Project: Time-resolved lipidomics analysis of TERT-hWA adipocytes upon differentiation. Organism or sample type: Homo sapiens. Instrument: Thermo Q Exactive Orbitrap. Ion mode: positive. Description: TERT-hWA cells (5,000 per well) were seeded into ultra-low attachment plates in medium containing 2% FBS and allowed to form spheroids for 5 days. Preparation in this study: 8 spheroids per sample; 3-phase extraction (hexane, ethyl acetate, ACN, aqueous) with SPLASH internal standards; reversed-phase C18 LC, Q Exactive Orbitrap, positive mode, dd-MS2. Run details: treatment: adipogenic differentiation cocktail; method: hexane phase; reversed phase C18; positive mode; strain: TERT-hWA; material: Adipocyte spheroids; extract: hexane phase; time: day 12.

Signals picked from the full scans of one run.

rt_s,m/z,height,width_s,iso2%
1263,344.8656,8.5e4,43,-
1263,479.3928,7.0e4,32,-
1263,613.1826,6.5e4,59,-
1263,497.4239,6.2e4,37,-
1266,975.7587,2.7e5,16,-
1266,972.8960,2.6e5,19,-
1266,944.8633,2.1e5,19,-
1266,310.2228,1.5e5,1165,-
1266,965.7310,1.1e5,16,-
1266,569.4327,1.0e5,16,-
1266,369.8876,9.3e4,32,-
1266,815.6527,9.3e4,16,-
1266,867.6804,8.4e4,27,-
1266,372.0657,7.4e4,29,-
1266,272.2581,6.4e4,37,-
1266,408.9162,6.2e4,27,-
1266,573.8503,6.2e4,29,-
1269,933.7880,3.5e5,19,-
1269,919.7729,9.4e4,24,-
1269,380.2794,9.3e4,21,-
1271,902.8903,2.5e5,16,-
1271,614.4844,1.8e5,795,-
1271,269.2105,1.8e5,875,-
1271,644.4948,9.0e4,53,-
1271,283.2265,7.8e4,27,-
1271,616.8157,6.8e4,27,-
1271,626.8437,6.8e4,24,-
1271,272.2219,6.7e4,43,-
1271,626.2357,5.7e4,21,-
1274,469.3936,9.4e4,725,-
1274,399.3078,6.2e4,19,-
1277,385.7749,5.9e4,16,-
1279,939.7136,4.0e5,19,54
1279,1017.7320,3.7e5,19,-
1279,859.7742,3.5e5,13,-
1279,1085.7191,2.8e5,19,-
1279,980.8533,1.5e5,29,-
1279,1075.6860,1.2e5,13,-
1279,1143.6798,8.3e4,13,-
1279,326.2543,7.9e4,688,-
1282,876.6622,3.2e5,13,-
1282,992.8872,2.9e5,19,-
1282,966.7350,2.1e5,21,-
1282,1007.7052,1.7e5,13,-
1282,876.9659,1.4e5,13,-
1282,876.6128,1.4e5,11,-
1282,1153.7030,1.1e5,21,-
1282,516.4259,8.4e4,51,-
1282,400.2329,7.4e4,29,-
1285,832.7767,2.4e5,11,-
1285,300.2022,1.5e5,792,-
1287,295.2112,7.5e4,27,-
1287,339.2888,6.3e4,19,-
1287,576.3689,5.6e4,13,-
1290,860.8078,1.6e5,19,-
1290,328.3576,1.2e5,1254,-
1290,759.2235,1.2e5,712,-
1290,838.8391,7.8e4,64,-
1290,959.8027,6.3e4,21,-
1290,288.2248,5.9e4,19,-
1293,913.6988,3.7e5,16,41
1293,881.8261,3.6e5,43,-
1293,1127.6915,1.4e5,13,-
1293,981.6883,1.4e5,13,-
1293,1049.6738,1.3e5,19,-
1293,989.8326,9.7e4,21,-
1293,478.1778,6.6e4,19,-
1295,991.7151,3.7e5,16,-
1295,850.9191,3.2e5,16,-
1295,1059.7038,3.0e5,16,-
1295,966.8696,2.2e5,19,-
1295,850.9428,1.8e5,13,-
1295,281.2477,1.3e5,741,-
1295,942.8475,1.2e5,51,-
1298,350.3267,3.7e5,1141,-
1298,571.4618,9.6e4,731,-
1301,283.1904,8.6e4,715,-
1301,922.7889,8.4e4,27,-
1301,328.2477,7.0e4,24,-
1301,290.2841,6.1e4,62,-
1303,293.1968,1.5e5,787,-
1303,921.7888,8.9e4,21,-
1303,612.5566,8.5e4,64,-
1303,368.4249,5.8e4,40,-
1306,560.4236,9.7e4,590,-
1309,887.6834,1.4e5,13,-
1309,839.7468,1.4e5,19,-
1309,940.8544,1.2e5,13,-
1309,882.8337,7.6e4,16,-
1309,963.8203,7.4e4,27,-
1309,499.9046,7.0e4,27,-
1311,824.8356,3.9e5,16,-
1311,867.7411,7.3e4,19,-
1311,283.2265,7.2e4,667,-
1314,895.7718,3.8e5,24,28
1314,708.5118,7.1e4,24,-
1314,594.6013,5.8e4,27,-
1317,702.8644,2.0e5,291,-
1317,911.7450,9.0e4,13,-
1317,352.2478,8.5e4,35,-
